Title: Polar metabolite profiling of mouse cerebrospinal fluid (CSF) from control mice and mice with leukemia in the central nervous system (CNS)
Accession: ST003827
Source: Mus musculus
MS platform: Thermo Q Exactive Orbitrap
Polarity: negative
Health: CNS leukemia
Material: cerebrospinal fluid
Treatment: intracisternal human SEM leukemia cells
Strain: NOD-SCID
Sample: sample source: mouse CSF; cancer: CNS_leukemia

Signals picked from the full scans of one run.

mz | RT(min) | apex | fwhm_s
372.058 | 13.27 | 9.2e5 | 11
197.009 | 13.27 | 6.8e5 | 15
321.047 | 13.27 | 6.4e5 | 15
243.015 | 13.29 | 6.2e5 | 25
159.030 | 13.30 | 3.9e6 | 15
237.125 | 13.30 | 5.3e5 | 293
232.018 | 13.30 | 4.9e5 | 13
275.041 | 13.32 | 2.1e6 | 14
228.999 | 13.32 | 5.1e5 | 14
231.015 | 13.35 | 5.3e6 | 13
245.030 | 13.38 | 4.8e6 | 13
204.999 | 13.38 | 1.8e6 | 13
339.047 | 13.38 | 4.9e5 | 21
169.014 | 13.41 | 8.6e5 | 26
213.004 | 13.41 | 6.9e5 | 19
345.047 | 13.41 | 6.5e5 | 18
185.009 | 13.41 | 5.9e5 | 23
187.025 | 13.41 | 5.5e5 | 36
246.034 | 13.41 | 5.5e5 | 11
95.980 | 13.43 | 7.7e5 | 336
345.011 | 13.43 | 5.3e5 | 14
257.982 | 13.46 | 1.1e6 | 3
247.010 | 13.46 | 4.9e5 | 16
188.969 | 13.49 | 5.7e5 | 15
289.021 | 13.51 | 6.0e6 | 13
143.976 | 13.51 | 4.5e6 | 15
198.004 | 13.51 | 4.1e6 | 58
245.039 | 13.51 | 1.6e6 | 378
113.978 | 13.51 | 5.3e5 | 15
148.062 | 13.54 | 1.5e6 | 341
341.052 | 13.54 | 1.1e6 | 13
189.962 | 13.54 | 5.3e5 | 16
394.063 | 13.56 | 5.5e5 | 17
265.020 | 13.57 | 1.6e6 | 15
303.036 | 13.57 | 1.4e6 | 16
391.053 | 13.57 | 1.1e6 | 21
333.047 | 13.57 | 7.2e5 | 26
257.982 | 13.61 | 2.3e6 | 3
259.985 | 13.61 | 8.5e5 | 4
350.976 | 13.61 | 7.1e5 | 3
